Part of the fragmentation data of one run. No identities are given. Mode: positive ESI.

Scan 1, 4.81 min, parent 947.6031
309.2565 (113)
310.2598 (33)
337.2525 (55)
355.2611 (181)
356.2662 (49)
373.2720 (111)
374.2763 (32)
412.2833 (33)
430.2933 (140)
431.2974 (42)
448.3033 (999)
449.3071 (320)
450.3102 (59)
464.2815 (62)

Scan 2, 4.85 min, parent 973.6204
152.0366 (460)
339.2677 (385)
417.3339 (198)
426.3010 (897)
427.3020 (318)
444.3115 (189)
448.3042 (568)
470.2863 (231)
490.2950 (999)
491.2996 (258)
508.3075 (833)
509.3114 (261)
526.3173 (755)
527.3243 (203)

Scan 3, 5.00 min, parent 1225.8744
204.0876 (275)
355.2627 (643)
357.2794 (328)
358.2799 (150)
373.2716 (999)
374.2749 (332)
414.2957 (250)
432.3143 (214)
448.2964 (185)
450.2985 (124)
450.3262 (151)
591.2590 (143)
591.3144 (226)
817.5858 (193)

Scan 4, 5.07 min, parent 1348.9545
414.3004 (494)
415.3008 (123)
430.2952 (353)
431.3098 (151)
432.3116 (623)
433.3108 (194)
448.3068 (949)
449.3077 (318)
450.3202 (999)
451.3235 (356)
470.2776 (102)
472.2957 (117)
489.3108 (128)
899.6407 (116)

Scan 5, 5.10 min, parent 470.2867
215.1799 (221)
238.2545 (298)
298.2708 (782)
299.2732 (214)
321.2565 (308)
322.2580 (155)
339.2640 (387)
340.2653 (219)
395.2540 (143)
397.2684 (348)
414.2996 (892)
415.3043 (515)
454.2907 (359)
470.2860 (999)

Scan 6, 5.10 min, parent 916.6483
339.2667 (48)
412.2848 (60)
414.2979 (999)
415.3021 (289)
416.3044 (47)
430.2928 (83)
432.3087 (380)
433.3123 (110)
448.3040 (44)
450.3189 (483)
451.3226 (128)
470.2873 (227)
471.2889 (42)
472.3020 (581)

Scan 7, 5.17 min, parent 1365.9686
414.2984 (292)
415.3010 (76)
432.3094 (292)
433.3123 (82)
450.3191 (999)
451.3226 (286)
452.3272 (47)
464.3349 (29)
466.3148 (59)
472.3015 (40)
899.6349 (99)
900.6399 (64)
916.6497 (48)
917.6506 (29)

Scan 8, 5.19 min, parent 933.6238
339.2669 (71)
340.2710 (20)
414.2979 (999)
415.3015 (291)
416.3058 (43)
432.3088 (230)
433.3114 (62)
450.3185 (151)
451.3226 (43)
466.2966 (30)

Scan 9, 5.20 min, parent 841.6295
321.2566 (46)
339.2678 (139)
340.2711 (36)
356.2931 (366)
357.2969 (92)
374.3035 (55)
392.3159 (49)
414.2976 (999)
415.3012 (292)
416.3068 (47)
432.3091 (172)
433.3133 (50)
450.3204 (106)
451.3176 (28)

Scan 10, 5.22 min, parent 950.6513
341.2831 (61)
413.3033 (677)
414.3045 (257)
415.3061 (66)
431.3136 (760)
432.3180 (261)
433.3184 (44)
449.3235 (48)
466.2969 (999)
467.3008 (294)
468.2986 (80)
484.3614 (882)
485.3656 (263)
489.3165 (87)

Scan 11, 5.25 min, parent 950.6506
413.3017 (343)
414.3000 (321)
415.3031 (151)
428.3140 (833)
429.3178 (296)
431.3138 (378)
432.3146 (138)
446.3240 (220)
464.2838 (153)
464.3347 (168)
466.2968 (999)
467.3005 (278)
484.3624 (304)
486.3174 (119)

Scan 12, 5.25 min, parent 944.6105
321.2539 (41)
339.2669 (129)
414.2982 (999)
415.3021 (285)
416.3067 (45)
428.3138 (589)
429.3170 (123)
432.3092 (195)
433.3119 (56)
446.3243 (166)
447.3248 (33)
450.3194 (100)
451.3232 (34)
464.3344 (112)

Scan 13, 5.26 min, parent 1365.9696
414.2981 (310)
415.3019 (91)
428.3144 (137)
432.3094 (310)
433.3127 (84)
446.3249 (138)
447.3250 (48)
450.3194 (999)
451.3226 (303)
452.3226 (53)
464.3348 (480)
465.3383 (159)
466.3209 (73)
899.6384 (56)

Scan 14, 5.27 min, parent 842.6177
215.1778 (22)
321.2576 (41)
339.2679 (112)
340.2698 (26)
356.2968 (22)
414.2985 (999)
415.3022 (304)
416.3069 (51)
432.3090 (158)
433.3113 (49)
450.3188 (84)
451.3227 (22)

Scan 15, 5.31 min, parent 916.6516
184.0725 (101)
339.2659 (71)
412.2836 (181)
413.2859 (57)
414.2979 (999)
415.3014 (299)
428.3145 (122)
429.3181 (52)
430.2930 (107)
432.3083 (286)
433.3133 (80)
450.3210 (254)
451.3228 (79)
472.3021 (276)

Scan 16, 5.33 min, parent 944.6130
321.2567 (31)
339.2666 (90)
412.2856 (41)
414.2983 (999)
415.3019 (272)
416.3009 (41)
430.2950 (28)
432.3093 (171)
433.3163 (48)
445.2924 (26)
450.3200 (110)
451.3218 (27)
464.2847 (43)
472.3055 (27)

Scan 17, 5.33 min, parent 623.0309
331.9527 (103)
351.9584 (84)
393.9687 (214)
409.3450 (75)
413.9797 (142)
415.9706 (109)
455.9889 (203)
457.9864 (89)
475.9889 (208)
477.9874 (346)
540.0060 (999)
541.0142 (128)
558.0193 (315)
623.0321 (939)

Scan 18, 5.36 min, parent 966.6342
339.2664 (60)
414.2983 (999)
415.3018 (297)
416.3058 (38)
432.3085 (282)
433.3130 (86)
450.3195 (239)
451.3236 (69)
463.2860 (36)
481.2963 (28)

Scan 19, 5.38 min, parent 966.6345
339.2667 (60)
414.2984 (999)
415.3019 (280)
416.3052 (47)
432.3083 (272)
433.3122 (81)
450.3192 (223)
451.3217 (62)
463.2863 (26)
517.3145 (23)

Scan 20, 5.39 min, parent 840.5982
119.0865 (22)
215.1804 (24)
321.2564 (49)
339.2684 (108)
340.2661 (39)
414.2989 (999)
415.2115 (35)
415.3021 (284)
416.3057 (58)
432.3082 (163)
433.3160 (45)
437.2002 (24)
450.3149 (67)
463.2721 (26)

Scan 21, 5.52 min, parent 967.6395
104.1059 (113)
184.0736 (282)
339.2701 (67)
414.2997 (999)
415.3012 (229)
416.3007 (63)
432.3096 (237)
433.3146 (70)
450.3182 (184)
451.3276 (57)
464.2798 (55)
500.3100 (59)
518.3223 (733)
519.3270 (209)

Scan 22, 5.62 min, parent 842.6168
321.2585 (31)
339.2670 (101)
340.2681 (29)
369.2801 (27)
414.2982 (999)
415.3027 (307)
416.3062 (39)
432.3085 (193)
433.3122 (60)
445.2913 (30)
446.2944 (30)
450.3185 (109)
451.3232 (29)

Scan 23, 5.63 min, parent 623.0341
165.0910 (148)
331.9509 (111)
351.9565 (83)
393.9707 (286)
413.9771 (147)
415.9726 (131)
455.9869 (215)
475.9878 (261)
477.9911 (491)
478.9818 (77)
540.0054 (960)
541.0100 (137)
558.0178 (316)
623.0315 (999)

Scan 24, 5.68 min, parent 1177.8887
184.0759 (52)
339.2658 (51)
357.2036 (83)
357.2780 (999)
358.2789 (298)
359.2848 (52)
373.2749 (43)
375.2896 (216)
376.2877 (61)
483.2408 (37)
542.3212 (222)
543.3230 (120)
785.5965 (67)
786.5975 (48)

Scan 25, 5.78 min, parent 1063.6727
104.1065 (263)
184.0732 (508)
502.3295 (59)
518.3230 (31)
520.3384 (999)
521.3431 (276)
522.3405 (42)
526.3273 (45)
542.3204 (42)
544.3380 (978)
545.3412 (334)
546.3459 (49)
566.3201 (49)
1063.6758 (118)

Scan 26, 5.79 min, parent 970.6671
104.1066 (131)
146.9825 (56)
184.0729 (460)
313.2742 (35)
337.2718 (86)
459.2458 (221)
460.2498 (71)
502.3257 (56)
518.3209 (717)
519.3250 (213)
520.3373 (999)
521.3417 (281)
522.2848 (61)
522.3408 (45)

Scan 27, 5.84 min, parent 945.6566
104.1060 (25)
184.0728 (999)
185.0758 (54)
313.2703 (40)
414.3004 (43)
415.3045 (22)
464.2840 (26)
478.3338 (20)
496.3371 (406)
497.3420 (101)
520.3386 (20)

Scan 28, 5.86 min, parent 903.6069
216.0629 (61)
282.2768 (55)
313.2718 (999)
314.2743 (179)
393.2352 (92)
414.2976 (145)
415.3058 (72)
432.3073 (27)
436.2800 (301)
437.2827 (58)
454.2895 (920)
455.2944 (181)
456.2951 (31)
472.3023 (29)

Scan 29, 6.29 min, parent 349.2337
111.0492 (64)
125.0993 (64)
128.0651 (66)
133.1054 (102)
145.0986 (74)
161.0986 (95)
175.1083 (69)
184.1174 (72)
186.0946 (69)
205.1795 (77)
236.0099 (64)
287.0870 (72)
317.2047 (86)
349.2344 (999)

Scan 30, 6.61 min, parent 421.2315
137.0455 (138)
146.9804 (567)
147.1186 (171)
149.1306 (139)
184.0717 (325)
203.0406 (172)
215.1891 (142)
221.0555 (673)
222.0599 (184)
285.2640 (112)
321.1418 (769)
369.3114 (181)
371.2979 (253)
421.2306 (999)

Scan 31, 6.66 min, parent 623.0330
184.0747 (96)
204.9759 (66)
331.9561 (107)
373.9685 (65)
393.9663 (208)
413.9665 (114)
415.9712 (141)
455.9814 (162)
475.9930 (224)
477.9914 (480)
540.0060 (999)
541.0086 (195)
558.0193 (293)
623.0331 (949)

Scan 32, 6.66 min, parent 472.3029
153.0384 (111)
184.0722 (999)
185.0766 (71)
201.1646 (69)
203.1809 (56)
207.1675 (66)
312.3014 (63)
369.3530 (73)
397.2729 (84)
427.3532 (189)
445.2452 (225)
446.2403 (84)
470.2845 (71)
472.3007 (833)

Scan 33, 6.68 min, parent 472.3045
132.0772 (58)
173.1307 (47)
175.1496 (68)
184.0722 (798)
368.3490 (55)
369.3258 (66)
369.3602 (81)
397.2759 (81)
427.3601 (63)
429.2927 (57)
445.2512 (120)
454.2950 (67)
470.3035 (65)
472.3014 (999)

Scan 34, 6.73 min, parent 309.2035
95.0805 (105)
105.0760 (122)
107.0866 (132)
119.0840 (122)
121.1021 (202)
133.0988 (118)
135.1103 (135)
147.1189 (241)
159.1222 (107)
161.1304 (165)
165.1286 (163)
279.0723 (493)
307.2775 (999)
309.1996 (558)

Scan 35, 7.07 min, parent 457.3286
109.1051 (71)
126.0551 (38)
134.0997 (41)
135.1117 (44)
137.0468 (215)
138.0372 (36)
184.0720 (325)
185.0721 (59)
185.1184 (39)
241.1951 (50)
250.1006 (35)
369.2905 (38)
397.3218 (34)
457.3264 (999)

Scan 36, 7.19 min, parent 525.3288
98.9835 (57)
104.1072 (145)
125.0019 (62)
155.0080 (131)
173.0191 (45)
184.0722 (999)
185.0771 (88)
224.0318 (152)
285.2821 (42)
339.2860 (55)
341.3034 (797)
342.3058 (224)
343.3105 (67)
354.2897 (40)

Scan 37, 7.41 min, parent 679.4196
95.0775 (16)
184.0715 (197)
185.0702 (35)
186.0755 (16)
209.1043 (15)
301.1333 (18)
323.1909 (16)
337.2191 (14)
351.2221 (17)
361.2387 (18)
401.2263 (22)
419.1887 (16)
677.3690 (15)
679.4186 (999)

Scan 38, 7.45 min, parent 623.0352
184.0730 (537)
289.9414 (121)
331.9570 (116)
351.9569 (139)
393.9677 (269)
413.9783 (162)
455.9891 (213)
457.9804 (115)
475.9888 (194)
477.9860 (396)
540.0042 (999)
540.9920 (108)
558.0186 (330)
623.0316 (974)

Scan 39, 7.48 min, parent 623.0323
184.0728 (512)
289.9429 (83)
331.9583 (147)
351.9529 (86)
393.9729 (273)
413.9766 (160)
415.9717 (142)
455.9757 (144)
475.9755 (198)
477.9886 (457)
540.0052 (991)
541.0166 (109)
558.0187 (335)
623.0310 (999)

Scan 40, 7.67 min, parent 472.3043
95.0897 (56)
137.0429 (44)
174.1400 (53)
184.0720 (155)
211.0753 (69)
230.0980 (41)
237.0983 (45)
298.2804 (56)
363.1694 (63)
397.2644 (82)
454.2753 (57)
456.2354 (53)
470.2597 (65)
472.2985 (999)

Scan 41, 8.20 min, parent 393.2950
125.0922 (44)
149.0236 (999)
150.0271 (116)
184.0307 (43)
184.0723 (352)
199.0518 (34)
264.2628 (36)
281.1656 (128)
393.2943 (787)

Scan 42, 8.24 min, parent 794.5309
146.9823 (123)
184.0726 (999)
185.0738 (33)
611.4606 (365)
612.4675 (149)
613.4789 (190)
614.4771 (52)
615.4958 (36)
735.4573 (192)
736.4554 (87)
737.4776 (100)
738.4680 (38)
794.5239 (78)

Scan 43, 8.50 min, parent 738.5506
184.0299 (38)
184.0729 (665)
185.0756 (111)
186.0814 (74)
216.9222 (26)
266.2818 (21)
326.3029 (21)
397.2670 (43)
465.2322 (57)
484.3038 (53)
485.2887 (27)
571.3929 (27)
735.5774 (32)
738.5446 (999)

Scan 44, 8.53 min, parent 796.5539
146.9809 (139)
184.0726 (999)
185.0769 (68)
361.2724 (49)
611.4727 (41)
613.4952 (89)
614.4843 (47)
615.4915 (49)
735.4682 (82)
737.4772 (149)
738.4769 (89)
739.4826 (90)
794.5258 (55)
796.5521 (193)

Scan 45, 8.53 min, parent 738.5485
135.0017 (52)
184.0728 (999)
185.0751 (77)
200.9560 (30)
298.2488 (40)
298.2767 (41)
313.2692 (34)
326.2914 (33)
341.3089 (35)
465.1682 (29)
465.2311 (65)
484.3188 (42)
682.4900 (30)
738.5480 (819)

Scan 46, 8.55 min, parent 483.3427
217.0477 (205)
235.0561 (91)
236.2368 (85)
243.0638 (47)
264.2672 (376)
265.2684 (94)
282.2687 (28)
437.3381 (216)
438.3377 (60)
468.2622 (65)
468.3242 (411)
469.3243 (106)
470.3054 (29)
483.3423 (999)

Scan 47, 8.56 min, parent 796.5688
146.9808 (198)
184.0724 (999)
185.0753 (54)
361.2727 (36)
575.5023 (21)
611.4532 (48)
613.4821 (120)
614.4843 (39)
615.4910 (49)
735.4454 (24)
737.4853 (66)
738.4910 (28)
739.4886 (37)
796.5779 (47)

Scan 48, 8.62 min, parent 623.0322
331.9528 (92)
353.9500 (97)
393.9714 (210)
413.9776 (170)
415.9616 (96)
455.9902 (131)
475.9896 (173)
477.9869 (282)
478.9839 (73)
540.0040 (999)
540.9927 (83)
558.0073 (213)
621.4438 (74)
623.0314 (710)

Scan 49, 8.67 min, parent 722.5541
184.0725 (95)
185.0790 (8)
203.0510 (14)
288.2789 (9)
340.2707 (7)
421.2122 (8)
542.4540 (9)
542.4897 (8)
560.5057 (11)
719.5234 (7)
720.1924 (7)
720.5268 (8)
720.5844 (7)
722.5535 (999)

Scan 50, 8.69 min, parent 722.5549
184.0730 (121)
203.0513 (12)
244.9810 (9)
245.2235 (9)
275.2592 (9)
465.2396 (10)
470.2792 (9)
494.2838 (16)
542.4333 (10)
542.4949 (11)
561.5234 (9)
719.4930 (15)
720.5123 (12)
722.5544 (999)

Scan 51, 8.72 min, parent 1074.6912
146.9868 (47)
164.9923 (32)
184.0744 (85)
421.2277 (49)
472.2959 (40)
566.5225 (37)
751.5334 (39)
752.5027 (37)
802.5237 (34)
810.4688 (37)
810.5922 (129)
811.6151 (87)
824.6149 (33)
1074.6921 (999)

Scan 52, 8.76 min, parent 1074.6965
146.9796 (62)
184.0758 (127)
226.9397 (45)
284.8929 (38)
565.5311 (38)
751.4996 (43)
751.5337 (66)
782.5514 (71)
810.4932 (63)
810.5914 (213)
811.5981 (144)
812.5903 (35)
824.5859 (41)
1074.6948 (999)

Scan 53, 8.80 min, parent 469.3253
108.9605 (74)
158.0859 (97)
177.1710 (66)
199.1345 (66)
211.1490 (65)
223.1466 (64)
329.1592 (221)
337.2516 (71)
344.1359 (66)
397.2575 (138)
397.2898 (90)
413.2726 (65)
454.2890 (123)
469.3321 (999)

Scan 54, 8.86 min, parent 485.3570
343.2308 (19)
421.1983 (21)
469.3632 (20)
470.2580 (19)
483.3727 (22)
485.3602 (999)

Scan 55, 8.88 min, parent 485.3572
158.9618 (60)
203.1514 (45)
265.1599 (48)
327.1825 (45)
329.1603 (56)
413.2640 (67)
442.3437 (56)
447.3373 (49)
465.2385 (92)
468.2793 (43)
483.3665 (54)
485.3560 (999)

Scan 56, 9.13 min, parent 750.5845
146.9816 (48)
158.9673 (33)
184.0415 (44)
184.0731 (307)
216.9260 (75)
218.9234 (37)
226.9549 (99)
421.2119 (37)
544.2607 (41)
546.4944 (41)
570.4213 (37)
570.5056 (48)
748.5811 (37)
750.5781 (999)

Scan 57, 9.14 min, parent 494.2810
151.0336 (67)
175.0267 (163)
184.0757 (67)
184.8912 (42)
203.0237 (55)
235.0536 (65)
240.2625 (350)
241.0702 (35)
241.2791 (46)
381.2449 (58)
445.1783 (35)
470.4016 (43)
492.2913 (52)
494.2834 (999)

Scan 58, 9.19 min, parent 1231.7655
1117.6158 (104)
1118.6204 (231)
1119.6313 (200)
1120.6353 (121)
1156.6832 (168)
1157.6884 (789)
1158.6946 (580)
1159.7010 (210)
1175.6931 (157)
1176.6899 (151)
1198.7698 (237)
1199.7693 (195)
1214.7549 (82)
1231.7665 (999)

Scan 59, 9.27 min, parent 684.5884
105.0701 (48)
123.1097 (45)
176.1295 (43)
187.1425 (45)
242.0568 (49)
264.2633 (50)
427.2749 (60)
434.3162 (43)
494.2947 (46)
684.5853 (999)

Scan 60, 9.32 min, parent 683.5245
264.2449 (51)
264.2701 (169)
325.1889 (28)
325.2180 (42)
331.2659 (29)
341.3049 (38)
343.1707 (25)
343.2181 (73)
399.2455 (29)
400.2495 (24)
401.2689 (29)
548.4982 (25)
681.5080 (73)
683.5289 (999)

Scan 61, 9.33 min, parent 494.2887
141.0677 (31)
167.1228 (33)
177.1210 (33)
184.8704 (41)
213.1552 (44)
294.0055 (32)
466.2933 (41)
492.3113 (36)
494.2853 (999)

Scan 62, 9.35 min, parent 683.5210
216.9200 (16)
264.2652 (20)
343.2213 (124)
344.2270 (17)
399.2543 (40)
421.2306 (18)
494.2988 (16)
510.2832 (22)
544.2722 (17)
560.4996 (130)
561.5102 (24)
681.4552 (23)
681.4956 (36)
683.5214 (999)

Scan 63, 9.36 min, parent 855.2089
146.9738 (32)
232.8970 (31)
299.0660 (28)
355.0620 (70)
357.0640 (38)
359.0402 (25)
372.0882 (24)
560.4438 (32)
560.4934 (47)
659.5074 (28)
666.4794 (33)
725.5666 (31)
797.6235 (24)
855.2117 (999)

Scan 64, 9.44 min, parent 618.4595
164.9207 (43)
351.9654 (56)
393.9617 (113)
415.9839 (61)
455.9867 (80)
475.9969 (61)
477.9904 (73)
540.0063 (246)
558.0056 (74)
560.3171 (49)
560.4958 (999)
561.5013 (293)
562.5010 (65)
616.4741 (62)

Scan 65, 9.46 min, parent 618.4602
164.9152 (86)
329.9479 (45)
338.3419 (40)
393.9747 (80)
415.9811 (78)
475.9964 (75)
477.9884 (73)
494.2951 (61)
539.9961 (174)
560.4960 (999)
561.4144 (83)
561.5057 (466)
562.4894 (119)
615.4813 (63)

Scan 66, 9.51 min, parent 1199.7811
219.1751 (11)
563.2241 (7)
564.2173 (8)
619.2900 (12)
620.3097 (10)
676.3788 (8)
729.3104 (14)
730.2885 (7)
785.3561 (8)
1197.6199 (9)
1197.7727 (64)
1199.7814 (999)

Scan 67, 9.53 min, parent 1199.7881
219.1671 (21)
337.1273 (14)
563.1628 (13)
564.2284 (17)
565.2053 (19)
620.2553 (13)
725.5470 (16)
726.5067 (13)
786.3786 (13)
1196.8441 (19)
1197.7756 (65)
1199.7819 (999)

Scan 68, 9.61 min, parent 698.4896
369.3436 (24)
421.2362 (72)
494.2256 (27)
494.2867 (162)
560.4966 (158)
561.5033 (84)
562.3590 (28)
562.3962 (32)
562.5109 (999)
563.5214 (309)
564.5276 (74)
645.3671 (225)
646.3689 (123)
695.5345 (27)

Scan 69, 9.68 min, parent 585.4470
122.0569 (44)
134.9991 (50)
216.9262 (62)
218.0834 (52)
227.0704 (45)
290.2015 (46)
331.2204 (90)
421.1938 (57)
529.2352 (38)
529.3954 (106)
530.2209 (51)
530.3724 (37)
583.5591 (38)
585.4481 (999)

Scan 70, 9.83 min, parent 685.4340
226.9566 (7)
685.4329 (999)

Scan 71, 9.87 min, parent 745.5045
184.0688 (111)
189.0534 (43)
198.0500 (43)
200.9510 (160)
270.9604 (132)
441.2988 (54)
495.2725 (67)
607.3873 (116)
685.2902 (58)
685.4350 (999)
685.8566 (43)
686.4266 (497)
687.4567 (206)
726.4162 (44)

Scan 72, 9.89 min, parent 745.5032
184.0729 (87)
200.9465 (99)
270.9739 (57)
494.2765 (56)
495.2424 (61)
510.2032 (50)
685.3364 (131)
685.4335 (999)
686.2271 (83)
686.3627 (130)
686.4339 (494)
687.4415 (162)

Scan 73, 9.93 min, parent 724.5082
588.5289 (296)
589.5356 (115)
590.5297 (24)
685.4329 (999)
686.4360 (355)
687.4385 (55)

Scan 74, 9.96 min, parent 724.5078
588.5293 (584)
589.5333 (243)
590.5392 (39)
685.2561 (24)
685.4326 (999)
686.4362 (308)
687.4361 (51)

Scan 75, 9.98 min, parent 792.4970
146.9767 (75)
158.9646 (999)
183.9985 (40)
184.0714 (719)
185.0811 (71)
186.0759 (61)
225.1026 (51)
226.9517 (746)
227.9605 (37)
542.4819 (56)
588.5270 (420)
589.5375 (147)
591.5424 (40)
666.4870 (78)

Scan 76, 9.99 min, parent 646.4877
216.9242 (52)
225.0342 (48)
264.2618 (77)
421.2445 (68)
510.2088 (52)
510.2656 (102)
543.4742 (52)
588.4146 (49)
588.5334 (999)
589.4053 (51)
589.5278 (420)
590.5374 (243)
643.5299 (72)
643.5784 (51)

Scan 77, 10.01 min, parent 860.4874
107.9640 (34)
135.0073 (26)
146.9809 (45)
158.9629 (422)
198.1204 (58)
199.1287 (55)
226.9504 (999)
227.9516 (42)
294.9144 (34)
294.9361 (54)
588.5341 (148)
589.5309 (75)
666.4636 (46)
725.5547 (29)

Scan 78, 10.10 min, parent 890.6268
158.9677 (58)
216.9192 (37)
226.9422 (81)
270.9764 (30)
494.2838 (35)
822.4213 (35)
822.4876 (67)
822.6418 (999)
823.4854 (39)
823.5356 (44)
823.6541 (503)
824.5143 (35)
824.6532 (238)
825.6656 (69)

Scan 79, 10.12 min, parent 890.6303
158.9651 (112)
216.9255 (37)
226.9519 (47)
421.2372 (25)
693.4426 (27)
822.6452 (999)
823.5054 (53)
823.6505 (420)
824.5927 (74)
824.6533 (184)
825.5971 (32)
825.6686 (43)
844.5807 (32)
844.6157 (34)

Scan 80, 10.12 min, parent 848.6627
135.0028 (44)
146.9827 (61)
158.9663 (28)
216.8807 (50)
216.9194 (85)
226.9517 (165)
484.3264 (31)
511.2765 (31)
595.4556 (46)
597.5263 (29)
714.6830 (33)
721.4265 (35)
782.5740 (33)
848.6608 (999)

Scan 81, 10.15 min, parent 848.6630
123.1173 (51)
158.9659 (61)
216.9193 (216)
226.9497 (166)
227.9620 (39)
510.2771 (129)
597.5118 (50)
599.5182 (78)
665.4915 (40)
666.5027 (46)
719.4291 (65)
779.5575 (44)
780.5822 (47)
848.6603 (999)

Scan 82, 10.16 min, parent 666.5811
135.0037 (53)
158.9601 (41)
226.9153 (23)
226.9548 (35)
260.9616 (29)
273.0986 (23)
311.2886 (184)
312.2904 (48)
421.2404 (45)
465.2242 (44)
494.2925 (37)
602.5293 (23)
663.4320 (33)
666.5811 (999)

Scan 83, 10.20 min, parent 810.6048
146.9560 (110)
146.9829 (999)
184.0726 (214)
264.2674 (843)
265.2640 (133)
605.5441 (271)
606.5689 (90)
627.5359 (471)
628.5441 (146)
630.6140 (124)
751.5369 (179)
806.6421 (289)
807.6455 (357)
810.5964 (303)

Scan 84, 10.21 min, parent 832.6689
134.9962 (25)
146.9826 (62)
184.0726 (30)
218.9197 (37)
226.9513 (150)
301.1451 (29)
355.0775 (32)
362.9300 (24)
421.2275 (56)
494.2774 (122)
495.2985 (28)
630.2629 (47)
652.6022 (35)
832.6705 (999)

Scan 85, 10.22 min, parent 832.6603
134.9965 (24)
146.9817 (40)
158.9618 (47)
184.0744 (47)
226.9483 (41)
352.9022 (31)
355.0708 (27)
494.2824 (105)
562.2932 (31)
630.2707 (40)
646.4968 (30)
652.5916 (48)
694.5833 (33)
832.6652 (999)

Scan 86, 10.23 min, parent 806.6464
146.9789 (264)
158.9691 (53)
184.0699 (270)
226.9543 (53)
252.2683 (37)
264.2653 (198)
605.5568 (41)
625.5311 (38)
627.5334 (81)
667.5286 (205)
668.5243 (96)
669.5411 (41)
751.5275 (82)
806.6462 (999)

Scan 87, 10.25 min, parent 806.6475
146.9819 (140)
158.9638 (86)
184.0742 (212)
226.9452 (92)
264.2663 (148)
282.2812 (40)
602.5478 (40)
605.5079 (41)
627.5319 (49)
667.5173 (355)
668.5256 (267)
669.5374 (83)
751.5213 (65)
806.6458 (999)

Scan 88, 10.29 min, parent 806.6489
146.9803 (186)
158.9636 (49)
184.0709 (250)
185.0724 (42)
226.9504 (112)
264.2691 (113)
602.5504 (54)
605.5518 (49)
627.5103 (67)
667.5285 (307)
668.5209 (201)
669.5407 (92)
751.5169 (56)
806.6497 (999)

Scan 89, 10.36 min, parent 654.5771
158.9669 (129)
176.0038 (51)
199.1775 (57)
208.8928 (50)
226.9536 (176)
257.1113 (61)
257.1356 (63)
266.2657 (53)
321.1414 (64)
652.5347 (119)
654.5748 (999)

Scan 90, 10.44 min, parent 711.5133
135.0012 (37)
158.9622 (36)
226.9415 (52)
315.0097 (37)
413.2654 (34)
421.2336 (82)
510.2817 (115)
643.4051 (49)
643.5251 (999)
644.4672 (163)
644.5240 (598)
645.3773 (33)
645.5341 (89)
709.5727 (33)

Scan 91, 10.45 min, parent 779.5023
146.9828 (258)
158.9595 (74)
184.0473 (67)
184.0747 (431)
216.9265 (72)
422.2397 (76)
510.2640 (84)
510.2933 (78)
597.4781 (70)
598.4922 (65)
643.4089 (114)
643.5233 (999)
644.5319 (622)
645.5366 (180)

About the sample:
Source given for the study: animalia
Instrument: maXis
Preparation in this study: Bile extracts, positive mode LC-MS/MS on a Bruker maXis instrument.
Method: positive mode LC-MS/MS, maXis
Material: bile
Data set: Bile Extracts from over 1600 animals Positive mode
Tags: Bile Acids, Animals, Bile Salts
